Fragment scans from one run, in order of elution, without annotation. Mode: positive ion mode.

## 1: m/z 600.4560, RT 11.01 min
478.182/100%
506.341/19%
133.088/16%
460.131/14%
385.189/13%
73.069/10%
162.078/10%
169.207/9%
527.794/9%
399.300/8%
478.213/8%
117.093/8%
384.178/7%
482.149/7%
412.959/7%
430.210/7%
447.321/7%
458.233/7%
175.069/7%
272.938/7%
555.159/7%
305.312/6%
265.990/6%
517.937/6%
555.336/6%
479.189/6%
89.061/5%
245.071/5%
374.289/5%
516.132/5%
266.013/5%
353.105/5%
368.161/5%
372.990/5%
376.121/5%
459.312/5%

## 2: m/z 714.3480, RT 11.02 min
410.197/100%
327.162/41%
328.165/29%
327.182/12%
700.124/12%
591.394/10%
567.360/9%
328.149/8%
632.992/7%
590.079/7%
672.948/7%
327.147/7%
109.062/7%
210.145/7%
373.268/6%
400.917/6%
437.459/6%
673.412/6%
353.169/6%
411.210/6%
443.148/6%
706.486/6%
411.197/6%
515.019/5%
595.056/5%
617.212/5%

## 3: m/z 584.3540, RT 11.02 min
445.840/100%
584.345/95%
102.077/74%
557.350/56%
458.158/50%
97.067/44%
398.208/44%
275.115/43%
177.123/41%
298.133/39%
306.224/39%
385.190/39%
388.194/38%
466.304/38%
478.130/36%
461.198/34%
543.237/34%
130.073/33%
292.197/33%
387.176/33%
390.764/33%
458.172/33%
486.282/33%
224.955/31%
128.144/30%
184.213/30%
269.086/30%
281.104/30%
301.076/30%
372.240/30%
445.097/30%
508.234/30%
522.350/30%
545.390/30%

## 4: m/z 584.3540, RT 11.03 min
138.988/100%
137.062/75%
417.218/66%
557.324/59%
133.087/57%
384.205/56%
544.141/49%
57.035/44%
231.100/41%
303.141/40%
208.087/38%
361.229/38%
438.241/38%
447.237/38%
461.221/38%
503.084/38%
443.136/37%
89.056/35%
389.181/35%
244.171/34%
386.185/34%
246.137/32%
400.205/32%
461.273/32%
350.248/31%
354.846/31%
462.198/31%
550.478/31%
222.066/29%
302.985/29%
402.172/29%
444.220/29%
517.351/29%
568.500/29%
325.057/28%
481.217/26%

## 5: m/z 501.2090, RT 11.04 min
379.170/100%
379.156/63%
385.180/19%
419.825/10%
483.297/7%
485.356/6%
95.093/5%
295.169/5%
416.191/5%
493.794/5%
334.253/5%
345.983/4%
419.223/4%
466.297/4%
387.161/4%
194.118/4%
357.837/4%
401.149/4%
423.257/4%
467.805/4%
205.108/3%
98.915/3%
279.198/3%
354.180/3%
377.161/3%
386.187/3%

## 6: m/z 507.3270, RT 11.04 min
422.235/100%
224.945/55%
466.225/34%
423.235/18%
466.300/9%
467.221/8%
468.230/8%
161.081/7%
210.184/6%
367.801/6%
377.218/6%
247.222/5%
459.171/5%
240.998/5%
379.167/5%
109.066/4%
117.090/4%
177.052/4%
307.195/4%
425.197/4%
478.479/4%
199.188/4%
340.992/4%
424.956/4%
258.143/4%
307.147/4%
315.170/4%
321.246/4%
329.090/4%
397.223/4%
466.326/4%
161.137/4%
290.148/4%
385.817/4%
424.234/4%
490.416/4%

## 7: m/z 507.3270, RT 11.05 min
422.233/100%
224.950/65%
466.215/53%
423.241/33%
224.938/23%
466.240/21%
507.332/13%
467.221/10%
388.244/8%
379.169/7%
447.321/7%
385.192/7%
431.125/7%
402.266/6%
152.117/5%
467.242/5%
114.060/5%
125.138/5%
164.155/5%
99.077/5%
168.106/5%
185.079/5%
350.240/5%
194.119/4%
376.254/4%
193.157/4%
241.116/4%
299.182/4%
320.330/4%
324.274/4%
325.147/4%
387.181/4%
409.252/4%
139.074/4%
234.077/4%
254.174/4%

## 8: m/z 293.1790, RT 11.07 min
218.148/100%
91.050/85%
224.159/75%
226.129/73%
171.117/69%
253.150/69%
249.190/62%
279.200/60%
125.099/45%
171.941/45%
181.087/45%
235.135/45%
208.065/44%
253.041/44%
264.166/44%
171.129/42%
206.004/40%
238.213/40%
95.052/38%
141.912/36%
174.096/36%
193.137/36%
197.128/36%
263.084/36%
265.170/36%
123.109/35%
167.084/35%
181.062/35%
212.063/35%
251.142/33%
251.155/33%

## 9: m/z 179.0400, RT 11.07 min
133.066/100%
118.042/45%
90.045/31%
103.053/28%
89.040/22%
98.964/21%
79.053/19%
91.052/18%
136.027/16%
97.075/15%
161.064/15%
103.060/14%
93.061/10%
90.054/8%
104.060/8%
105.074/7%
105.069/7%
92.029/7%
97.931/6%
145.999/6%
134.069/6%
77.039/6%
92.968/6%
101.043/5%
116.053/5%
119.048/5%
96.943/5%
126.042/5%

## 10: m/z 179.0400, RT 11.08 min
133.069/100%
118.039/44%
118.050/33%
77.041/23%
105.069/17%
90.048/17%
144.130/12%
90.054/12%
79.055/11%
98.964/10%
119.082/9%
152.065/8%
79.049/7%
177.057/7%
108.080/6%
57.937/6%
92.050/6%
92.062/6%
103.048/6%
132.056/6%
134.062/6%
93.966/5%
103.057/5%

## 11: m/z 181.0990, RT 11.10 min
98.961/100%
98.969/33%
57.935/20%
167.083/5%
99.979/3%
165.077/3%
110.073/3%
99.984/3%
100.960/3%
141.047/2%
140.049/2%
141.118/2%
167.073/2%
99.956/2%
108.089/2%
139.049/2%
166.067/2%

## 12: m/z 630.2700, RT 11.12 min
505.257/100%
492.491/43%
390.844/40%
149.133/39%
428.321/32%
514.196/32%
147.101/29%
218.069/29%
163.116/27%
422.235/27%
182.083/26%
311.099/26%
315.128/26%
455.256/26%
483.230/26%
488.774/26%
494.010/26%
125.097/25%
186.127/25%
351.759/25%
466.418/25%
559.225/25%
591.250/25%
305.243/23%
415.979/23%
463.170/23%
546.158/23%

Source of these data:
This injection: run type: blank
Dataset: CoverCrop RootExudates LCMS/MS DDA
Keywords: cover crops
Repository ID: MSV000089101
